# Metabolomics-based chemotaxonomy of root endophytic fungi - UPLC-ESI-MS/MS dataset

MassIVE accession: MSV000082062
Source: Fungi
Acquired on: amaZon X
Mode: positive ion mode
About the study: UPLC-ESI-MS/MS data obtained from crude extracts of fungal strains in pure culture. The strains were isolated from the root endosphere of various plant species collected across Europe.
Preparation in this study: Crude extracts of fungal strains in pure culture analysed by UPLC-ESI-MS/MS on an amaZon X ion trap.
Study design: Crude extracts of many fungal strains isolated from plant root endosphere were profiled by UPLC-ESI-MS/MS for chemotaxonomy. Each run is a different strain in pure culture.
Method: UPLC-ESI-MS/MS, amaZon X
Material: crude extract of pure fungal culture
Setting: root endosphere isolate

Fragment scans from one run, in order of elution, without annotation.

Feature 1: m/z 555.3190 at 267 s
- dominant (over 50%): 229.1585	491.2233	492.1510	497.1640	505.9986	512.1460	521.3000	537.0901
- intermediate (15 to 50%): 327.1516	538.9939

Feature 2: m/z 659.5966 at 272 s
- dominant (over 50%): 489.1732
- intermediate (15 to 50%): 245.1052	490.1640
- minor (up to 15%): 246.0834	415.1486	512.2482	641.1223

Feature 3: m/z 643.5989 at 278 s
- dominant (over 50%): 458.2386	460.2333	599.0801	625.1661
- intermediate (15 to 50%): 512.9973	533.0900	600.3253	603.9814	606.0502	624.0880

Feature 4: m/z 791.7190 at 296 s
- dominant (over 50%): 654.6919	731.2899	745.1414	754.1806	772.9156	774.0082	789.3552
- intermediate (15 to 50%): 620.0844	715.6506	754.8671

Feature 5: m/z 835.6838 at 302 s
- dominant (over 50%): 797.8759	799.3049	816.2748
- intermediate (15 to 50%): 723.3976	779.2409	790.1569	807.2094	808.2770	814.2094	818.3210

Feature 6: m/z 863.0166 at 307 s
- dominant (over 50%): 716.3621	717.3929	844.3950
- intermediate (15 to 50%): 372.2067	390.2276	408.2764	845.3891
- minor (up to 15%): 698.3171	718.3518	846.3655

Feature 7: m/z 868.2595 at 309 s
- dominant (over 50%): 850.4626	851.4426
- minor (up to 15%): 414.2963	704.3948	722.4088	723.3913	850.7683	852.4311	865.3563	866.4696

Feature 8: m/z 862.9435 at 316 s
- dominant (over 50%): 716.3541	844.3350
- intermediate (15 to 50%): 282.0814	408.3445	671.2410	718.3468	786.1471	792.5694	825.0034	846.3280

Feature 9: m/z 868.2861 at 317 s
- dominant (over 50%): 722.3602	850.4267	866.4374
- intermediate (15 to 50%): 414.3310	720.3689	723.3236	851.4697
- minor (up to 15%): 577.2878	721.3836	724.3584

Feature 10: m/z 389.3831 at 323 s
- dominant (over 50%): 247.0893	345.1387
- intermediate (15 to 50%): 221.1400	288.9459	289.1721	306.1570	327.1511	346.1659	371.1207	372.2030

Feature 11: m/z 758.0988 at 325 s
- dominant (over 50%): 389.1570	390.1539
- intermediate (15 to 50%): 344.1830	391.1375	588.2319
- minor (up to 15%): 560.2570	589.1831	700.3344	720.7099	741.1816

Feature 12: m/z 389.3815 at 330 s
- dominant (over 50%): 247.0667	345.1016
- intermediate (15 to 50%): 191.0226	204.9848	221.0824	289.1215	305.1107	346.1764	371.1738
- minor (up to 15%): 370.1239

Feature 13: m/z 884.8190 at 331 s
- dominant (over 50%): 738.3715	866.4128
- intermediate (15 to 50%): 396.3334	412.2936	430.2910	704.3393	722.3812	739.3566	740.3405	867.4293

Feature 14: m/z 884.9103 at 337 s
- dominant (over 50%): 866.4399
- intermediate (15 to 50%): 396.2526	704.3134	722.3662	738.3639	867.4203	882.4617
- minor (up to 15%): 412.2655	414.3660	430.2961

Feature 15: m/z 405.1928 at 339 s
- dominant (over 50%): 385.9984
- intermediate (15 to 50%): 251.7581	275.2405	302.9594	359.2084	385.1132	386.1240	386.9924	387.2096	388.0550

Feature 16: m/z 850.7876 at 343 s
- dominant (over 50%): 704.3895
- intermediate (15 to 50%): 396.3206	705.4362	706.3713
- minor (up to 15%): 364.3158	378.2636	381.2572	688.2647

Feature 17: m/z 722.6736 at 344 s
- dominant (over 50%): 704.3575
- intermediate (15 to 50%): 357.1096	705.3528
- minor (up to 15%): 396.2994	398.1962	414.2949	415.3454	560.2506	576.4406	710.7729

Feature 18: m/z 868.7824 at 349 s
- dominant (over 50%): 398.3522	706.4629	722.4258
- intermediate (15 to 50%): 399.3588	707.4191	723.3908
- minor (up to 15%): 560.3575	708.4416	724.3981

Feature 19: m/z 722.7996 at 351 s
- dominant (over 50%): 560.3112
- intermediate (15 to 50%): 398.3209	561.3605
- minor (up to 15%): 371.0926	372.1651	380.3456	399.2418	562.3600	704.3065	705.3733

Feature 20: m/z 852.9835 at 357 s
- dominant (over 50%): 706.3989
- intermediate (15 to 50%): 398.3458	707.3878
- minor (up to 15%): 399.3212	708.4249

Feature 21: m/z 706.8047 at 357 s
- dominant (over 50%): 398.2885	560.3320
- intermediate (15 to 50%): 399.3105	561.3181
- minor (up to 15%): 366.2423	380.2914	562.3489

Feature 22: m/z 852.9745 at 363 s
- dominant (over 50%): 706.4153
- intermediate (15 to 50%): 398.3141	707.3701
- minor (up to 15%): 399.2482	708.3210

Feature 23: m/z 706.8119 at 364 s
- dominant (over 50%): 398.3175	560.3105
- intermediate (15 to 50%): 399.3326	561.3420
- minor (up to 15%): 380.3206	562.3336

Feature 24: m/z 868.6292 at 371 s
- dominant (over 50%): 706.4193	722.4136	866.4794
- intermediate (15 to 50%): 398.2947	707.3921	720.4296	723.4045	865.4725
- minor (up to 15%): 399.3354	721.4095

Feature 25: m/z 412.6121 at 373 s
- dominant (over 50%): 394.2578	395.1933
- intermediate (15 to 50%): 313.1114	393.2912	396.1926
- minor (up to 15%): 284.1793	352.3987	354.0179	377.0708	406.0872

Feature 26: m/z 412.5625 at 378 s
- dominant (over 50%): 396.3028	397.2651
- intermediate (15 to 50%): 183.1203	267.1007	398.2566
- minor (up to 15%): 173.1325	378.1239	379.2392	383.1172	394.2188

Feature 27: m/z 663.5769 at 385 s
- dominant (over 50%): 551.2179	607.3723	644.1257	646.1155
- intermediate (15 to 50%): 440.0726	608.2821	620.2192	626.2826	644.3333	645.2620

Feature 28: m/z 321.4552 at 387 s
- dominant (over 50%): 222.9907	235.2406	284.9595	288.9404	302.9734	303.9460
- intermediate (15 to 50%): 193.0846	286.1471	304.8970	306.9908

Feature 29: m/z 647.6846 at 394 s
- dominant (over 50%): 603.2751	629.2812
- intermediate (15 to 50%): 500.2741	557.2932	585.2652	601.3661	604.2727	619.2393	630.2724
- minor (up to 15%): 631.2723

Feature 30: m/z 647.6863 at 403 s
- dominant (over 50%): 603.2749	629.2639
- intermediate (15 to 50%): 557.3272	585.2712	604.2565	630.2595
- minor (up to 15%): 500.2995	601.2852	611.2900	619.2938

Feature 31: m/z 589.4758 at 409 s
- dominant (over 50%): 322.1572	393.1638
- intermediate (15 to 50%): 181.1302	209.1196	323.1533	381.2276
- minor (up to 15%): 268.1326	294.1484	394.1371	571.2119

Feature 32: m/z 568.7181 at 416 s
- dominant (over 50%): 346.0707	550.1616
- intermediate (15 to 50%): 347.0400	348.0475	430.0927	551.1763	552.1479
- minor (up to 15%): 374.1014	432.0736	532.1929

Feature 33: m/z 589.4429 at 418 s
- dominant (over 50%): 322.1221	393.1721
- intermediate (15 to 50%): 209.1010	323.1237	381.2267	506.2215
- minor (up to 15%): 181.1601	570.1517	571.1835	572.1639

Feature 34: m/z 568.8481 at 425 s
- dominant (over 50%): 334.0502	346.0388	552.1719
- intermediate (15 to 50%): 347.0589	348.0111	430.1109	550.2042	551.1877	553.2117
- minor (up to 15%): 549.2288

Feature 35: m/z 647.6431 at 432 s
- dominant (over 50%): 515.0475
- intermediate (15 to 50%): 603.2700
- minor (up to 15%): 435.0775	604.2793	629.2944	630.2473

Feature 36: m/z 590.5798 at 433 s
- dominant (over 50%): 307.0042
- intermediate (15 to 50%): 393.1599
- minor (up to 15%): 308.0336	321.7563	322.1693	499.0722	506.2501	507.2629	520.6520	575.9313

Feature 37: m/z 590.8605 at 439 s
- dominant (over 50%): 322.1312	393.1900	506.2600
- intermediate (15 to 50%): 209.0697	306.9810	323.1570	381.2095	394.1752
- minor (up to 15%): 571.0962	572.2466

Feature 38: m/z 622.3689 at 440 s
- dominant (over 50%): 603.2789	605.2719
- intermediate (15 to 50%): 604.2694
- minor (up to 15%): 407.2207	575.9243	576.3605	576.9752	602.7864	607.9307

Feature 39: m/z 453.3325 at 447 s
- dominant (over 50%): 271.0672
- intermediate (15 to 50%): 272.1007	355.0757	417.1211	435.1398
- minor (up to 15%): 183.0206	337.0747	356.1407	418.1384	436.1291

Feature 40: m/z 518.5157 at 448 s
- dominant (over 50%): 312.1107
- intermediate (15 to 50%): 313.1061	500.2391	501.2165
- minor (up to 15%): 380.1698	502.1797

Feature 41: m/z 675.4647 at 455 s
- dominant (over 50%): 631.2960	657.3131
- intermediate (15 to 50%): 585.3085	613.2673	632.3016	658.2935
- minor (up to 15%): 629.3185	630.3560	633.3524	647.3861

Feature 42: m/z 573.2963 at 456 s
- dominant (over 50%): 270.0424
- minor (up to 15%): 227.0299	254.9944	271.0386	303.9848	537.0649

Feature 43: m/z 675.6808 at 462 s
- dominant (over 50%): 631.3005	657.3064
- intermediate (15 to 50%): 585.3259	613.3058	632.2831	647.3262	658.2742
- minor (up to 15%): 603.3015	629.3915	639.3173

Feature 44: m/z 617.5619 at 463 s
- dominant (over 50%): 322.1371	421.1889
- intermediate (15 to 50%): 209.0884	323.1480	393.2388	409.2639	422.2220
- minor (up to 15%): 181.1503	296.1644	394.1885

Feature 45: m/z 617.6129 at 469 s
- dominant (over 50%): 322.1524	421.2168
- intermediate (15 to 50%): 209.1175	393.2217
- minor (up to 15%): 181.0826	296.1682	323.1698	409.2352	422.1820	534.2681

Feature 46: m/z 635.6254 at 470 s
- dominant (over 50%): 617.2852
- intermediate (15 to 50%): 618.2820
- minor (up to 15%): 421.2279

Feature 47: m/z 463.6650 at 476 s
- dominant (over 50%): 445.1127	447.1238
- intermediate (15 to 50%): 265.1345	446.1014
- minor (up to 15%): 220.9631	222.9854	247.1474	266.1203	427.1415	435.1638

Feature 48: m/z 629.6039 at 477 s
- dominant (over 50%): 326.0042
- intermediate (15 to 50%): 327.9918
- minor (up to 15%): 326.9977

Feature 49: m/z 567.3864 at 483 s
- dominant (over 50%): 521.0729	539.0893	549.0365
- intermediate (15 to 50%): 522.0350	550.0333
- minor (up to 15%): 231.0021	481.0626	523.1151	525.0167	540.0461

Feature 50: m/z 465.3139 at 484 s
- dominant (over 50%): 447.1507
- intermediate (15 to 50%): 220.9145	267.1513	430.1880	448.2456	449.0934
- minor (up to 15%): 222.8985	268.1641	429.0398	437.1820

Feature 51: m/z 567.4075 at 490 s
- dominant (over 50%): 549.0472
- intermediate (15 to 50%): 521.0520	550.0419
- minor (up to 15%): 522.0741	539.0737	540.1039	551.0408

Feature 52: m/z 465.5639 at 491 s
- dominant (over 50%): 447.1086
- intermediate (15 to 50%): 220.9738	267.1591	446.1145	448.1310	449.1304
- minor (up to 15%): 222.9445	401.0152	405.1564	431.1624

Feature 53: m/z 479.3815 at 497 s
- dominant (over 50%): 461.1207
- intermediate (15 to 50%): 462.1222	463.1298
- minor (up to 15%): 249.1373	263.1526	345.0669	403.0732	434.1949	443.1544	464.1432

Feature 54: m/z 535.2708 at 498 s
- dominant (over 50%): 493.0550	502.0190	505.0471	520.0262
- intermediate (15 to 50%): 492.0752	494.0939	505.9876	516.1915	517.2023	518.2021

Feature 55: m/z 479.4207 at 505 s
- dominant (over 50%): 461.1270
- intermediate (15 to 50%): 249.1282	462.1541	463.1439
- minor (up to 15%): 220.9499	263.0916	281.1747	403.1177	443.0838	460.1303

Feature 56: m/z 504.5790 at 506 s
- dominant (over 50%): 485.0571	486.1416	488.0823
- intermediate (15 to 50%): 334.1470	443.1254	444.0553	450.9868	458.1764	477.6514	487.1396

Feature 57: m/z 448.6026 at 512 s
- dominant (over 50%): 242.0077
- intermediate (15 to 50%): 244.0268	429.1208
- minor (up to 15%): 243.0157	430.0753

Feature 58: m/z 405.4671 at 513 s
- dominant (over 50%): 387.1231
- intermediate (15 to 50%): 198.9911	388.1213	389.1053
- minor (up to 15%): 139.1221	201.0441	226.9939	267.0188	293.0684	377.1642

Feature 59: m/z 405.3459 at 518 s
- dominant (over 50%): 387.1349
- intermediate (15 to 50%): 198.9868	388.1355
- minor (up to 15%): 139.1349	267.0225	339.1627	340.1820	359.1529	377.0854	386.0561

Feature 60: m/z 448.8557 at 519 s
- dominant (over 50%): 241.9903
- intermediate (15 to 50%): 198.9920
- minor (up to 15%): 200.9756	242.9494	244.0167	429.1845	430.0497	432.1723

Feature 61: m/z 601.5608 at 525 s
- dominant (over 50%): 582.9899
- intermediate (15 to 50%): 573.0247	583.9716	584.9629
- minor (up to 15%): 555.0326	555.9961	557.0398	574.0067	575.0911

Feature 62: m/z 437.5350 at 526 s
- dominant (over 50%): 419.1153
- intermediate (15 to 50%): 373.0836	401.1003	409.1457	418.1261	420.0755
- minor (up to 15%): 303.0962	375.0544	391.0833	402.1034

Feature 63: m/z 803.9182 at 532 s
- dominant (over 50%): 413.1796
- intermediate (15 to 50%): 414.1599	477.0470
- minor (up to 15%): 377.1629	415.2172	435.1421	476.6580	477.9602

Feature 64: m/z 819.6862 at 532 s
- dominant (over 50%): 429.1545	495.4805
- intermediate (15 to 50%): 411.1022	430.1156	495.0529	495.8969
- minor (up to 15%): 412.1664	473.8607	474.8640	496.4291

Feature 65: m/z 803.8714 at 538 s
- dominant (over 50%): 413.2124	620.9708	621.9707
- intermediate (15 to 50%): 414.2100	620.0446	622.9802	785.1795
- minor (up to 15%): 477.0646	783.2690	786.0784

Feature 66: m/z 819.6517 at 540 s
- dominant (over 50%): 413.2354	429.2295	799.2199	800.2086	801.2175
- intermediate (15 to 50%): 411.1962	414.2241	430.1689	447.0882	802.1979

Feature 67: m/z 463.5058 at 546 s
- dominant (over 50%): 265.1426	445.1311
- intermediate (15 to 50%): 264.1543	444.1231	446.1285	447.0817
- minor (up to 15%): 220.9770	249.0858	263.1387	435.0987

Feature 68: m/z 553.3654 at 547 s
- dominant (over 50%): 507.0748	535.0321
- intermediate (15 to 50%): 508.0649	517.0258	525.0524	526.0577	536.0264
- minor (up to 15%): 509.0828	511.0329	518.0129

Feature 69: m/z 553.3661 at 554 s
- dominant (over 50%): 507.0586	525.0829	535.0189
- intermediate (15 to 50%): 508.0497	526.0602	536.0199
- minor (up to 15%): 509.0180	517.0215	518.0111	537.0441

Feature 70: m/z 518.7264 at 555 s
- dominant (over 50%): 312.0985	500.2767
- intermediate (15 to 50%): 184.0358	323.1430	501.2618	502.1717
- minor (up to 15%): 312.9994	429.1607	474.0744	483.9487

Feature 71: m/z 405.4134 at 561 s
- dominant (over 50%): 387.1398
- intermediate (15 to 50%): 198.9764	388.1316
- minor (up to 15%): 139.1270	200.0369	200.9563	212.9907	267.0098	386.1216	389.1123

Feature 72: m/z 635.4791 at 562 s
- dominant (over 50%): 616.1509	616.9501
- intermediate (15 to 50%): 452.1169	536.1042	571.0802	598.1483	606.9559	617.2845	617.9279	618.9240

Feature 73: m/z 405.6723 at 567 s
- dominant (over 50%): 387.1095
- intermediate (15 to 50%): 198.9997	388.1328	389.1113
- minor (up to 15%): 139.1309	201.0037	227.0349	267.0181	363.1485	377.1641

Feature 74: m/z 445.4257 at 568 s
- dominant (over 50%): 427.1460
- intermediate (15 to 50%): 428.1459	429.1144
- minor (up to 15%): 361.0609

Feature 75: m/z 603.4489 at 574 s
- dominant (over 50%): 569.9094	571.9500	587.9421
- intermediate (15 to 50%): 360.0468	559.9761	570.9465	572.9145	585.1407	588.9047	589.8981

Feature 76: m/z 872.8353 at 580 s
- dominant (over 50%): 447.1319
- intermediate (15 to 50%): 448.1459	449.1472	516.2166
- minor (up to 15%): 411.1437	517.5085	518.5518

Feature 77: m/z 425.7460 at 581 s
- dominant (over 50%): 407.1546
- intermediate (15 to 50%): 408.1290	409.1118
- minor (up to 15%): 323.0685	389.1715	391.1632

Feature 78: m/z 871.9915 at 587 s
- dominant (over 50%): 447.1886
- intermediate (15 to 50%): 448.1490	449.1951	516.2910
- minor (up to 15%): 450.1850	463.1203	465.1401	851.2402	852.2072	853.1305

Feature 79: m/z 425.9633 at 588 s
- dominant (over 50%): 407.1362
- intermediate (15 to 50%): 406.1501	408.1472	409.1069
- minor (up to 15%): 321.1024	388.1190	389.1313

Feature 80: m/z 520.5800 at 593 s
- dominant (over 50%): 502.3103
- intermediate (15 to 50%): 184.0740	474.0410	476.0661	478.9834	481.0363	503.2613
- minor (up to 15%): 312.0493	429.1928	475.0482

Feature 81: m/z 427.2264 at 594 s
- dominant (over 50%): 407.1322
- intermediate (15 to 50%): 389.2042	408.1535	409.1286
- minor (up to 15%): 187.0083	391.1650

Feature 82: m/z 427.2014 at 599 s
- dominant (over 50%): 187.0360	389.2632	407.1371
- intermediate (15 to 50%): 263.1407	395.1617	408.1093	409.1680
- minor (up to 15%): 319.1166	399.2267	410.1967

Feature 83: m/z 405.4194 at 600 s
- dominant (over 50%): 198.9838	373.1563	387.1306
- intermediate (15 to 50%): 374.2163	388.1899	389.1407
- minor (up to 15%): 200.9731	226.9758	266.9792	363.0580

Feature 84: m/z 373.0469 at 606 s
- dominant (over 50%): 355.1759
- intermediate (15 to 50%): 165.0658	177.1385	327.2133	345.2020	356.1693
- minor (up to 15%): 137.0553	191.1191	221.1611	346.1996

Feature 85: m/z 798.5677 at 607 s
- dominant (over 50%): 369.0811	427.1291	660.2049
- intermediate (15 to 50%): 358.0966	409.1111	426.1469	428.1263	493.1105
- minor (up to 15%): 343.0946	661.1469

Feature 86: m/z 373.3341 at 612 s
- dominant (over 50%): 355.1662
- intermediate (15 to 50%): 165.0281	177.1425	191.1310	345.1779
- minor (up to 15%): 203.1312	221.1621	327.2383	346.2405	356.1052

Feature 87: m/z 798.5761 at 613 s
- dominant (over 50%): 369.0217	424.0789	425.0860	426.0969	427.1277	778.2365	780.3618	781.2871
- intermediate (15 to 50%): 409.0792	660.2110

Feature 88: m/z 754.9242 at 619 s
- dominant (over 50%): 216.1041	314.1414	576.3383	620.2987	656.2983	736.2806
- intermediate (15 to 50%): 343.1824	361.2318	423.2950	638.3657

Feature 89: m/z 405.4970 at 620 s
- dominant (over 50%): 377.1149	387.1173
- intermediate (15 to 50%): 198.9798	200.0068	200.9847	213.0178	376.1201	378.1379	386.1190
- minor (up to 15%): 388.1136

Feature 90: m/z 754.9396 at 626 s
- dominant (over 50%): 216.1079	314.1694	576.1993	620.3051	735.1617	737.2464
- intermediate (15 to 50%): 361.2207	572.9980	656.3264	736.3293

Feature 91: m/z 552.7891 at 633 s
- dominant (over 50%): 346.0552
- intermediate (15 to 50%): 347.0310	348.0376

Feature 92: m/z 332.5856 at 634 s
- dominant (over 50%): 240.2473
- minor (up to 15%): 149.0844	190.9594	198.9038	241.2450	274.9603	313.0219	313.2226

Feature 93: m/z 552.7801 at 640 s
- dominant (over 50%): 346.0406
- intermediate (15 to 50%): 348.0333
- minor (up to 15%): 347.0380	414.1123

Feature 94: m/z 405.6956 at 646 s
- dominant (over 50%): 198.9703	387.1010
- intermediate (15 to 50%): 201.0306	213.0042	281.0399	388.1035	389.1201
- minor (up to 15%): 267.0071	283.0015	377.1113

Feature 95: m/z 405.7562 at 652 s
- dominant (over 50%): 198.9687	387.1292
- intermediate (15 to 50%): 201.0143	213.0107	281.0477	388.1340	389.1369
- minor (up to 15%): 267.0310	321.0948	377.1500

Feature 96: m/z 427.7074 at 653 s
- dominant (over 50%): 220.9491
- intermediate (15 to 50%): 222.9770	398.0506	409.1881
- minor (up to 15%): 221.8700	287.1692	395.1160	396.1376	408.1597	410.1343

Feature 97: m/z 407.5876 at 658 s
- dominant (over 50%): 389.1637
- intermediate (15 to 50%): 361.1429	390.1663	391.1465
- minor (up to 15%): 177.1498	211.0377	362.2031	363.1240	379.1347	380.1156

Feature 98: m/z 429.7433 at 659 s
- dominant (over 50%): 220.9940
- intermediate (15 to 50%): 222.9301
- minor (up to 15%): 221.9755	401.1107	402.0769

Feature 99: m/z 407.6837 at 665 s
- dominant (over 50%): 389.1271
- intermediate (15 to 50%): 390.1338	391.1095
- minor (up to 15%): 177.1398	199.0252	361.1783	362.1750	379.1623

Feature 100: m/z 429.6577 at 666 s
- dominant (over 50%): 220.9324
- intermediate (15 to 50%): 222.9434	317.0333	325.3237	412.3697	413.0428	413.2832
- minor (up to 15%): 221.8706	401.1864	411.3236
